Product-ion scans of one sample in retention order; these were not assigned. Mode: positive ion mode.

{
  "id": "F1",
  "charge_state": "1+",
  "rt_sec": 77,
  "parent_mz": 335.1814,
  "masses": [59.0489, 88.0752, 98.0596, 100.0751, 110.0596, 115.0384, 125.0591, 127.0384, 134.0596, 135.0434, 149.0591, 152.0699, 159.1123, 166.0857, 168.0648, 194.0805, 195.0644, 201.1226, 226.1060, 233.1487, 254.1013, 285.1435, 291.1332, 303.1543, 317.1124, 317.1486, 317.1701, 335.1800],
  "heights": [4.5, 2.9, 3.1, 3.0, 4.6, 4.2, 3.8, 2.6, 3.4, 5.0, 3.7, 3.9, 3.2, 3.4, 2.9, 5.5, 3.7, 2.5, 2.8, 6.2, 2.8, 2.5, 2.6, 4.1, 4.1, 7.0, 7.4, 100.0]
}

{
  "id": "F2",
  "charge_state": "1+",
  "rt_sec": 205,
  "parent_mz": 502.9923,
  "masses": [70.0649, 83.0488, 86.0961, 95.0488, 109.0282, 109.0645, 111.0438, 117.0695, 121.0645, 125.0595, 133.0647, 135.0804, 137.0595, 147.0436, 161.0594, 165.0544, 179.0700, 197.0807, 217.1219, 245.1167, 263.1280, 450.1465, 457.1598, 468.1200, 468.1595, 485.1521, 485.1898, 502.9923],
  "heights": [39.8, 83.5, 72.9, 55.0, 57.7, 45.4, 93.5, 47.9, 39.6, 57.2, 51.5, 70.6, 67.5, 41.8, 84.9, 75.3, 83.6, 53.6, 47.9, 45.8, 48.4, 46.6, 38.8, 52.0, 43.6, 100.0, 55.3, 40.5]
}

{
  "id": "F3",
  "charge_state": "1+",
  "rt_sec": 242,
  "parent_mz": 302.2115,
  "masses": [69.0696, 83.0488, 93.0695, 97.0646, 98.0597, 110.0599, 113.0594, 119.0851, 129.0911, 143.0853, 147.0802, 149.0593, 149.0959, 161.0959, 163.0752, 189.0911, 212.1432, 224.0914, 239.0907, 257.0806, 257.1163, 264.1956, 267.0865, 267.1221, 270.0975, 284.0918, 285.1339, 302.2114],
  "heights": [3.5, 1.3, 1.0, 1.2, 1.4, 1.1, 1.1, 1.1, 1.2, 1.2, 1.1, 1.1, 1.4, 1.1, 1.4, 1.1, 1.5, 1.2, 1.5, 1.1, 1.1, 2.6, 1.5, 1.5, 1.1, 1.4, 1.1, 100.0]
}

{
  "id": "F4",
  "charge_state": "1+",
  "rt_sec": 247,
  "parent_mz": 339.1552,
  "masses": [159.0806, 161.0962, 163.0755, 173.0964, 175.0753, 187.0757, 187.1119, 189.0913, 191.0703, 201.0912, 205.0862, 215.0704, 215.1071, 219.1018, 233.0813, 233.1177, 247.0971, 261.1246, 265.1217, 275.1284, 279.1015, 279.1359, 289.1195, 307.1299, 321.1132, 321.1463, 322.1295, 339.1572],
  "heights": [10.9, 13.7, 11.7, 16.8, 12.2, 14.3, 11.3, 15.1, 11.0, 18.0, 15.4, 11.8, 17.0, 14.4, 17.2, 11.5, 14.4, 13.3, 13.2, 14.4, 11.2, 20.3, 16.7, 36.0, 11.5, 26.5, 15.1, 100.0]
}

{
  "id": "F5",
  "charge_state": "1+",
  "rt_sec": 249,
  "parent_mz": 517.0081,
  "masses": [79.0541, 81.0696, 83.0489, 86.0962, 95.0489, 99.0437, 109.0646, 111.0439, 111.0802, 127.0388, 131.0853, 135.0803, 144.0654, 161.0597, 176.0915, 179.0701, 199.1115, 203.1065, 217.1220, 229.1547, 245.1172, 261.1449, 263.1278, 295.1540, 417.9156, 464.1619, 485.1546, 499.1647],
  "heights": [43.8, 60.0, 65.3, 56.5, 49.1, 39.2, 45.5, 58.8, 52.0, 57.7, 40.2, 100.0, 61.2, 41.4, 52.0, 86.1, 58.2, 49.8, 46.6, 48.0, 54.0, 45.2, 92.8, 42.3, 45.3, 40.0, 44.2, 69.5]
}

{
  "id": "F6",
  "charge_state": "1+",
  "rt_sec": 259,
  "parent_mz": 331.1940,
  "masses": [81.0696, 93.0696, 95.0853, 107.0853, 121.0645, 121.1008, 135.0803, 173.1323, 197.0958, 199.1118, 211.0752, 211.1116, 225.0909, 225.1272, 227.1064, 229.0857, 239.1064, 243.1013, 253.0858, 257.1171, 267.1013, 271.0964, 271.1326, 285.1120, 285.1487, 313.1078, 313.1435, 331.1939],
  "heights": [14.9, 13.7, 13.5, 13.6, 14.0, 9.6, 9.8, 15.6, 11.5, 10.3, 10.3, 15.2, 14.7, 12.7, 11.3, 10.4, 13.7, 14.1, 13.0, 15.3, 9.9, 14.2, 11.2, 18.3, 14.1, 10.7, 10.8, 100.0]
}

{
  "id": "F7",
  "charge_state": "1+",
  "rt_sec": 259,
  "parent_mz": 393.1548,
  "masses": [175.0751, 227.1065, 241.0858, 241.1220, 243.1014, 245.0802, 245.1172, 255.1013, 259.0962, 259.1325, 269.0808, 269.1169, 287.0911, 287.1274, 297.1120, 301.1070, 315.0864, 315.1229, 329.1387, 333.0969, 333.1461, 347.1117, 347.1503, 357.1342, 361.1383, 375.1083, 375.1466, 376.1404],
  "heights": [32.1, 45.5, 33.0, 43.4, 47.7, 33.1, 34.3, 52.8, 37.4, 35.4, 36.3, 40.5, 46.4, 32.8, 39.6, 40.5, 44.2, 53.4, 48.9, 32.7, 38.7, 39.9, 39.7, 35.7, 100.0, 41.3, 94.3, 32.9]
}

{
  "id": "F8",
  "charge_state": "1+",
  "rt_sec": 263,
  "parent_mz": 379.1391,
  "masses": [157.1011, 197.0961, 199.0751, 199.1117, 201.0910, 213.0909, 217.0858, 227.1066, 231.1014, 241.0858, 241.1223, 245.0809, 245.1171, 255.1016, 259.0962, 269.1172, 273.1119, 287.0912, 287.1276, 301.1071, 315.1227, 319.1167, 333.1339, 343.1180, 347.1232, 347.1605, 361.1310, 361.1363],
  "heights": [36.2, 37.5, 38.4, 39.8, 42.0, 52.8, 38.2, 48.0, 47.8, 36.6, 36.0, 37.3, 36.9, 56.8, 53.3, 39.2, 69.1, 40.6, 42.7, 44.7, 62.0, 42.9, 75.4, 37.5, 100.0, 55.0, 75.4, 71.8]
}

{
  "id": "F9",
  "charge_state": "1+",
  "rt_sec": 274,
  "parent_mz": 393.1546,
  "masses": [173.0959, 199.1116, 213.0908, 215.1065, 227.1065, 231.1015, 241.0859, 241.1221, 255.1015, 269.1172, 273.1121, 283.0965, 287.0912, 287.1276, 297.1119, 301.1071, 301.1434, 315.0865, 315.1227, 329.1384, 333.0970, 333.1334, 347.1118, 347.1496, 357.1335, 361.1387, 375.1077, 375.1458],
  "heights": [35.4, 35.1, 46.3, 43.0, 52.0, 41.5, 48.7, 40.0, 52.4, 61.4, 42.6, 40.2, 42.5, 50.5, 53.4, 40.5, 39.9, 42.4, 73.4, 58.7, 46.1, 39.2, 40.6, 62.1, 49.2, 93.3, 40.0, 100.0]
}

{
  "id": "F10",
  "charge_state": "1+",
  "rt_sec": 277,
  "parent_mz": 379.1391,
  "masses": [159.0803, 173.0960, 185.0958, 199.1117, 201.0907, 213.0908, 215.1066, 227.1065, 231.1015, 241.0857, 241.1221, 245.1170, 255.1014, 257.1173, 259.0961, 273.1118, 283.0965, 287.0911, 287.1276, 301.1068, 315.1228, 319.1173, 333.1334, 347.1235, 347.1602, 361.1294, 361.1680, 379.1406],
  "heights": [24.1, 22.6, 24.4, 27.5, 25.1, 31.3, 22.7, 37.3, 34.5, 25.6, 26.7, 30.6, 33.6, 24.1, 29.9, 39.6, 25.9, 23.8, 33.5, 48.0, 33.4, 30.3, 45.8, 40.2, 44.4, 43.2, 24.4, 100.0]
}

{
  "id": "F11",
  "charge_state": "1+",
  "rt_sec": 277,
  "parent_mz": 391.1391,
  "masses": [197.0958, 201.0908, 211.1118, 225.0908, 227.1066, 229.0856, 239.1066, 243.1016, 253.1224, 257.1170, 267.1016, 271.0964, 271.1331, 281.1172, 285.1121, 299.1277, 313.1073, 313.1437, 327.1227, 327.1593, 331.1178, 345.1339, 355.1547, 359.1226, 359.1599, 373.1301, 373.1682, 391.1417],
  "heights": [14.4, 13.7, 13.7, 16.1, 19.3, 13.1, 19.3, 15.1, 13.1, 18.9, 18.7, 25.5, 15.2, 16.2, 26.6, 21.3, 30.4, 17.1, 25.6, 17.2, 18.9, 30.6, 13.3, 24.8, 19.5, 29.9, 18.6, 100.0]
}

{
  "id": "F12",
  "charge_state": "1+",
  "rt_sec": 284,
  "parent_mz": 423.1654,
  "masses": [89.0595, 197.0957, 211.1117, 213.0912, 225.0909, 243.1014, 255.1016, 271.1326, 299.0917, 299.1277, 313.1072, 313.1439, 317.1385, 327.1229, 341.1385, 345.1345, 359.1490, 363.1075, 363.1571, 373.1306, 377.1246, 377.1613, 387.1455, 391.1100, 391.1492, 405.1198, 405.1605, 406.1519],
  "heights": [33.4, 31.6, 28.3, 33.7, 35.4, 35.1, 30.7, 34.7, 36.6, 52.3, 36.4, 30.5, 34.7, 60.9, 36.0, 56.4, 56.3, 30.4, 29.6, 42.0, 29.7, 40.1, 37.6, 34.3, 92.9, 46.5, 100.0, 36.1]
}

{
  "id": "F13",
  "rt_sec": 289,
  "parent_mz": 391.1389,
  "masses": [211.1115, 225.0906, 227.1065, 239.1065, 241.1219, 243.1016, 253.0860, 253.1224, 257.1171, 267.1379, 271.0963, 285.1118, 285.1485, 299.1277, 313.1069, 313.1431, 327.1227, 327.1594, 331.1175, 331.1544, 345.1337, 355.1543, 359.1139, 359.1219, 359.1587, 373.1291, 373.1659, 391.1411],
  "heights": [16.7, 18.7, 19.8, 18.0, 16.7, 16.5, 18.4, 19.1, 20.2, 16.6, 17.7, 30.3, 16.2, 23.4, 34.0, 20.5, 24.0, 17.9, 29.5, 18.4, 26.6, 16.1, 20.0, 19.6, 15.7, 42.3, 18.9, 100.0]
}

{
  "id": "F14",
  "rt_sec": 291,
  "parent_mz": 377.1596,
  "masses": [199.1115, 211.1115, 215.1065, 225.0909, 227.1065, 229.0858, 229.1221, 243.1016, 253.1223, 257.0807, 257.1171, 271.0966, 271.1328, 285.1121, 299.0914, 299.1279, 303.1226, 313.1076, 313.1432, 317.1021, 317.1385, 331.1181, 331.1544, 341.1389, 345.1448, 359.1126, 359.1501, 377.1635],
  "heights": [21.4, 23.3, 24.6, 21.7, 20.5, 23.8, 21.6, 34.8, 24.1, 21.0, 25.0, 36.0, 36.4, 24.0, 24.0, 33.7, 22.3, 22.9, 29.6, 24.5, 22.6, 24.6, 32.9, 20.3, 20.5, 22.0, 45.7, 100.0]
}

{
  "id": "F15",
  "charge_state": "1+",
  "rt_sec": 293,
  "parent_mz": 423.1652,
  "masses": [201.0910, 239.1064, 241.0856, 243.1017, 253.1224, 257.1170, 271.0964, 271.1326, 273.1122, 285.1121, 299.1278, 313.1070, 317.1383, 327.1227, 331.1180, 341.1382, 345.0973, 345.1338, 359.1494, 363.1071, 363.1466, 373.1304, 377.1610, 387.1443, 391.1044, 391.1482, 405.1187, 405.1598],
  "heights": [37.4, 38.4, 38.1, 54.5, 39.1, 58.9, 45.0, 40.6, 38.7, 50.5, 72.5, 45.0, 49.2, 65.6, 56.0, 42.8, 57.8, 76.0, 67.6, 37.9, 55.2, 51.5, 41.0, 60.0, 42.2, 100.0, 62.1, 96.0]
}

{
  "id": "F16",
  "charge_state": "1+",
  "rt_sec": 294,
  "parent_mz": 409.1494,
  "masses": [197.0959, 201.0911, 227.1065, 229.0858, 229.1221, 231.1013, 241.1221, 243.1015, 257.1171, 271.0965, 285.1121, 287.1278, 289.1069, 303.1228, 313.1068, 317.1387, 331.1179, 345.1339, 349.1288, 359.1135, 363.1440, 373.1286, 373.1645, 377.1330, 377.1705, 391.1414, 391.1770, 409.1519],
  "heights": [16.5, 18.0, 18.5, 17.3, 19.3, 17.6, 17.5, 21.6, 29.2, 33.6, 36.7, 17.8, 17.4, 22.8, 19.7, 18.6, 38.5, 29.7, 27.4, 22.5, 44.7, 23.7, 20.6, 34.5, 17.6, 39.4, 20.9, 100.0]
}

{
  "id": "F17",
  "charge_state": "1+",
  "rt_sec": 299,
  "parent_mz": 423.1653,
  "masses": [211.1115, 229.0856, 239.1065, 241.1223, 243.1016, 257.1171, 267.1016, 271.1328, 281.1172, 285.0756, 285.1123, 299.1278, 313.1068, 313.1434, 327.1230, 331.1181, 345.0968, 345.1340, 359.1496, 363.1469, 373.1295, 387.1457, 391.1117, 391.1483, 405.1228, 405.1569, 406.1540, 423.1690],
  "heights": [17.8, 17.6, 18.1, 17.3, 20.8, 19.3, 18.1, 18.9, 22.5, 17.8, 29.2, 28.8, 19.7, 17.1, 32.1, 17.4, 18.2, 37.1, 27.2, 22.9, 25.3, 19.2, 41.0, 47.7, 16.8, 48.7, 16.3, 100.0]
}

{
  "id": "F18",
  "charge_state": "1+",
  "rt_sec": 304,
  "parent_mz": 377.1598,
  "masses": [197.0959, 201.0910, 211.0754, 213.0908, 215.1066, 225.0909, 239.1065, 243.1014, 253.1224, 257.1171, 271.0964, 271.1327, 285.1119, 285.1486, 299.0913, 299.1278, 313.1071, 313.1433, 317.1018, 317.1389, 331.1180, 331.1540, 341.1382, 345.0971, 345.1454, 359.1129, 359.1496, 377.1634],
  "heights": [18.3, 19.1, 17.0, 19.6, 21.1, 22.4, 20.6, 25.4, 19.3, 26.5, 24.4, 25.6, 29.6, 18.5, 15.8, 32.4, 16.2, 25.4, 24.9, 26.7, 22.2, 37.5, 16.7, 16.0, 16.5, 27.1, 52.0, 100.0]
}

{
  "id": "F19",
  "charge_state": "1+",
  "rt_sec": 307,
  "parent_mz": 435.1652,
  "masses": [213.0908, 227.1064, 241.1220, 267.1011, 269.1172, 283.1330, 297.1119, 311.1278, 315.1228, 325.1077, 325.1436, 329.1382, 339.1228, 343.1187, 343.1550, 357.0972, 357.1339, 371.1497, 375.1466, 385.1300, 389.1600, 399.1443, 399.1805, 403.1465, 417.1184, 417.1575, 417.1951, 435.1679],
  "heights": [11.8, 15.5, 11.0, 10.6, 16.4, 11.8, 18.9, 15.1, 12.7, 12.7, 13.1, 18.5, 11.4, 15.1, 11.2, 14.1, 23.3, 18.1, 15.1, 15.7, 19.4, 16.2, 12.7, 26.2, 11.0, 30.5, 15.9, 100.0]
}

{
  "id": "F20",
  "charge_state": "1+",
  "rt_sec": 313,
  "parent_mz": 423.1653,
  "masses": [215.1065, 225.0908, 227.1065, 229.0859, 239.1065, 257.1170, 267.1015, 271.0966, 271.1329, 281.1172, 285.1122, 299.1278, 313.1070, 317.1020, 317.1383, 327.1228, 331.1184, 345.1337, 359.1492, 363.1069, 363.1452, 373.1293, 377.1237, 377.1598, 387.1439, 391.1481, 405.1564, 423.1683],
  "heights": [19.0, 18.2, 20.9, 21.8, 19.6, 30.2, 20.5, 22.7, 24.2, 19.0, 34.6, 34.3, 29.8, 18.5, 28.8, 34.8, 27.1, 41.9, 36.4, 22.5, 24.0, 29.6, 19.8, 21.5, 21.9, 42.1, 54.9, 100.0]
}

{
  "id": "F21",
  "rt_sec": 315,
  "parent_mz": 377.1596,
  "masses": [185.0961, 211.1117, 213.0909, 215.1066, 229.1221, 239.1066, 243.1015, 243.1380, 245.1171, 253.1223, 257.0807, 257.1170, 271.0966, 271.1329, 285.1123, 299.0915, 299.1278, 313.1074, 313.1438, 317.1019, 317.1389, 331.1177, 331.1542, 341.1387, 345.1344, 359.1129, 359.1497, 377.1615],
  "heights": [19.9, 25.7, 21.5, 21.7, 23.1, 29.5, 29.2, 19.3, 19.1, 26.0, 23.3, 33.6, 28.3, 35.9, 33.8, 23.4, 38.0, 19.1, 28.6, 28.3, 29.3, 20.2, 40.2, 26.5, 19.9, 27.7, 51.9, 100.0]
}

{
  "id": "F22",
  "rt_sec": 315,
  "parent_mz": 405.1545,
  "masses": [201.0909, 211.1115, 225.0908, 227.1066, 239.1064, 243.1012, 253.1222, 257.1169, 267.1015, 271.0964, 271.1328, 281.1171, 285.1121, 299.0911, 299.1279, 309.1121, 313.1071, 313.1435, 327.1226, 341.1384, 345.1342, 355.1187, 359.1492, 369.1331, 373.1305, 387.1451, 387.1822, 405.1566],
  "heights": [13.3, 14.5, 12.2, 14.1, 16.4, 12.2, 14.8, 17.4, 18.7, 14.8, 16.3, 15.3, 24.1, 14.6, 27.9, 15.9, 15.5, 15.6, 29.7, 22.1, 21.7, 13.6, 24.8, 13.4, 21.3, 32.8, 17.9, 100.0]
}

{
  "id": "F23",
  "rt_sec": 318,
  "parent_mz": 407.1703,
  "masses": [227.1066, 241.0857, 241.1223, 255.1014, 257.1174, 259.0964, 269.1171, 283.0963, 283.1329, 287.1278, 297.1122, 301.1070, 311.1281, 315.1226, 329.1021, 329.1385, 343.1180, 343.1545, 347.1130, 347.1497, 357.1339, 361.1285, 361.1644, 375.1151, 375.1467, 389.1231, 389.1605, 407.1719],
  "heights": [21.6, 18.8, 24.4, 23.4, 16.3, 16.5, 27.6, 16.3, 20.1, 21.1, 20.2, 21.6, 21.1, 22.9, 23.6, 32.9, 15.6, 25.0, 24.3, 18.6, 17.5, 17.2, 26.9, 18.4, 22.6, 23.9, 42.1, 100.0]
}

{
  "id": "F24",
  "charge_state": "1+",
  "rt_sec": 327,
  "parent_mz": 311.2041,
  "masses": [67.0539, 81.0695, 93.0695, 95.0852, 107.0852, 109.1008, 121.1008, 147.0800, 161.0959, 163.0751, 173.0957, 177.0905, 191.0699, 191.1063, 205.0856, 205.1220, 219.0647, 219.1011, 223.1114, 233.0805, 233.1167, 237.1267, 237.1665, 251.0909, 251.1063, 265.1222, 293.1380, 311.2033],
  "heights": [8.1, 10.0, 7.3, 10.1, 10.1, 13.9, 8.0, 6.9, 6.5, 9.0, 7.7, 7.7, 7.3, 7.9, 11.6, 6.7, 7.6, 7.1, 8.6, 8.9, 9.9, 7.1, 13.4, 9.8, 10.4, 8.9, 8.1, 100.0]
}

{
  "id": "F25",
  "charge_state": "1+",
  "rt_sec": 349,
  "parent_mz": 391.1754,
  "masses": [225.0909, 225.1275, 239.1066, 243.1014, 253.0860, 253.1223, 257.1286, 267.1016, 271.0964, 271.1330, 285.1121, 285.1486, 299.1279, 313.1069, 313.1435, 317.1385, 327.1229, 327.1592, 331.1177, 331.1543, 341.1387, 345.1332, 345.1701, 359.1127, 359.1504, 373.1284, 373.1672, 391.1791],
  "heights": [18.6, 16.6, 19.7, 24.4, 19.8, 22.2, 46.7, 20.2, 19.7, 22.2, 29.5, 19.7, 30.9, 24.5, 34.4, 17.4, 19.3, 18.2, 27.1, 23.3, 16.8, 22.7, 24.6, 21.1, 22.7, 24.5, 37.4, 100.0]
}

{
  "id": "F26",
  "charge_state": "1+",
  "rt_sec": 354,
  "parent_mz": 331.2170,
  "masses": [157.1009, 171.1164, 183.1167, 185.0959, 197.0958, 197.1322, 201.0907, 211.0750, 211.1115, 215.1063, 225.0909, 225.1270, 227.1063, 229.0857, 229.1221, 239.1064, 243.1013, 243.1377, 253.1220, 257.1168, 257.1533, 267.1377, 271.0963, 271.1327, 285.1118, 285.1485, 313.1436, 331.2166],
  "heights": [5.6, 6.7, 7.4, 5.9, 8.8, 6.6, 5.8, 7.5, 9.6, 7.9, 8.7, 9.3, 7.0, 7.2, 7.1, 7.6, 9.6, 8.4, 8.5, 9.2, 6.6, 6.7, 10.2, 14.8, 7.4, 11.3, 9.6, 100.0]
}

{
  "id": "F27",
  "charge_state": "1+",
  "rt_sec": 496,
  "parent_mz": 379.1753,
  "masses": [86.0962, 107.0853, 109.0646, 185.0959, 199.1116, 203.1066, 213.0911, 213.1273, 227.1065, 231.1380, 241.1221, 245.1172, 255.1016, 255.1379, 259.1328, 269.1172, 273.1121, 273.1485, 287.1277, 301.1431, 305.1381, 319.1538, 329.1382, 329.1747, 347.1489, 361.1642, 361.2010, 379.1749],
  "heights": [31.7, 22.4, 22.4, 26.3, 25.7, 22.2, 22.8, 25.1, 37.3, 24.1, 44.0, 33.5, 22.5, 29.7, 43.2, 37.3, 31.2, 31.8, 57.6, 40.0, 28.4, 48.9, 33.7, 31.4, 68.3, 31.1, 40.9, 100.0]
}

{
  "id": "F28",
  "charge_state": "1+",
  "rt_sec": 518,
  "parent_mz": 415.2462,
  "masses": [95.0852, 105.0696, 107.0852, 109.0646, 119.0854, 123.0803, 145.1011, 173.0959, 189.0907, 199.0734, 203.1064, 225.1272, 243.1001, 281.1170, 295.1325, 309.1487, 323.1645, 337.1426, 337.1801, 341.1746, 355.1538, 355.1907, 369.2057, 383.1491, 383.1858, 397.2007, 397.2370, 415.2473],
  "heights": [33.6, 29.0, 28.7, 35.0, 36.5, 31.6, 30.7, 32.0, 29.1, 38.1, 30.1, 28.6, 39.5, 34.5, 32.4, 34.4, 42.0, 32.4, 39.4, 32.3, 60.3, 70.3, 35.6, 45.6, 68.2, 59.8, 36.2, 100.0]
}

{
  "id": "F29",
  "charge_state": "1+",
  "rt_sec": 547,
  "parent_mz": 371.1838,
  "masses": [81.0696, 83.0853, 95.0853, 109.1010, 113.0594, 119.0853, 138.9789, 171.0052, 191.1065, 227.1275, 237.1271, 251.1430, 265.1222, 265.1586, 269.1534, 271.0940, 279.1379, 283.1693, 293.1537, 297.1484, 311.1273, 311.1641, 311.2007, 325.1794, 339.1591, 353.1744, 353.2114, 371.1850],
  "heights": [12.3, 14.1, 15.7, 13.1, 14.4, 12.6, 12.0, 25.0, 12.9, 12.1, 14.5, 12.3, 12.4, 13.0, 11.9, 17.8, 16.2, 14.2, 17.9, 14.8, 19.0, 31.1, 13.2, 14.5, 21.4, 19.5, 14.0, 100.0]
}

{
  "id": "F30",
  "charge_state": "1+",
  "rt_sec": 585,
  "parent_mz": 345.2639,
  "masses": [69.0695, 81.0695, 93.0695, 95.0488, 95.0851, 107.0852, 109.1008, 119.0851, 121.1008, 133.1008, 145.1007, 157.1008, 159.1164, 171.1164, 211.1112, 225.1268, 225.1632, 253.1579, 257.1528, 271.1321, 271.1686, 277.2155, 285.1478, 285.1842, 299.2001, 313.1428, 313.1791, 327.1947],
  "heights": [44.5, 58.0, 59.4, 47.6, 78.7, 68.4, 49.9, 48.0, 55.6, 59.0, 43.9, 48.2, 42.6, 45.8, 53.5, 54.5, 42.6, 44.3, 46.4, 42.5, 52.9, 42.6, 65.6, 76.5, 43.2, 69.5, 100.0, 84.6]
}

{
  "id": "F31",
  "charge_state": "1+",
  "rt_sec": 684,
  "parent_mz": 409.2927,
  "masses": [69.0696, 81.0696, 83.0852, 95.0853, 97.1011, 107.0852, 109.1009, 117.9885, 121.1010, 125.0595, 125.0957, 128.8681, 163.1484, 263.3154, 324.8288, 327.2312, 360.8398, 377.1588, 377.3064, 409.2928],
  "heights": [14.6, 7.5, 8.5, 11.8, 8.7, 7.8, 13.0, 4.5, 6.5, 7.4, 6.3, 5.3, 6.1, 5.5, 6.6, 6.1, 5.3, 7.2, 6.9, 100.0]
}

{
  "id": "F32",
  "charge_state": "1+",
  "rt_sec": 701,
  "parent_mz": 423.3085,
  "masses": [90.9885, 111.1166, 121.1015, 122.0673, 123.0800, 133.9426, 139.1106, 158.8810, 185.0599, 203.7873, 227.1429, 238.1551, 423.3090],
  "heights": [4.1, 3.7, 3.7, 4.4, 5.4, 3.7, 3.8, 4.3, 3.7, 3.6, 4.3, 4.2, 100.0]
}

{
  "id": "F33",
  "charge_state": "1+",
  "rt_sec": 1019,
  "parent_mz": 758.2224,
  "masses": [91.0573, 113.0437, 132.0864, 142.1690, 149.0445, 157.9635, 165.1316, 167.0553, 170.1801, 221.0846, 221.2001, 225.0428, 237.2236, 239.0948, 243.8524, 281.0506, 285.0106, 299.0616, 341.0180, 344.9764, 355.0694, 359.0286, 415.0364, 429.0891, 503.1081, 595.0182, 705.6755, 758.2209],
  "heights": [9.8, 4.3, 5.0, 4.8, 15.5, 4.7, 5.2, 25.6, 4.4, 6.8, 6.9, 17.8, 5.8, 28.6, 5.1, 16.0, 8.4, 100.0, 8.3, 18.0, 16.2, 38.5, 18.4, 29.1, 37.2, 6.1, 6.6, 14.8]
}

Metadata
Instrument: Orbitrap Fusion Lumos
Preparation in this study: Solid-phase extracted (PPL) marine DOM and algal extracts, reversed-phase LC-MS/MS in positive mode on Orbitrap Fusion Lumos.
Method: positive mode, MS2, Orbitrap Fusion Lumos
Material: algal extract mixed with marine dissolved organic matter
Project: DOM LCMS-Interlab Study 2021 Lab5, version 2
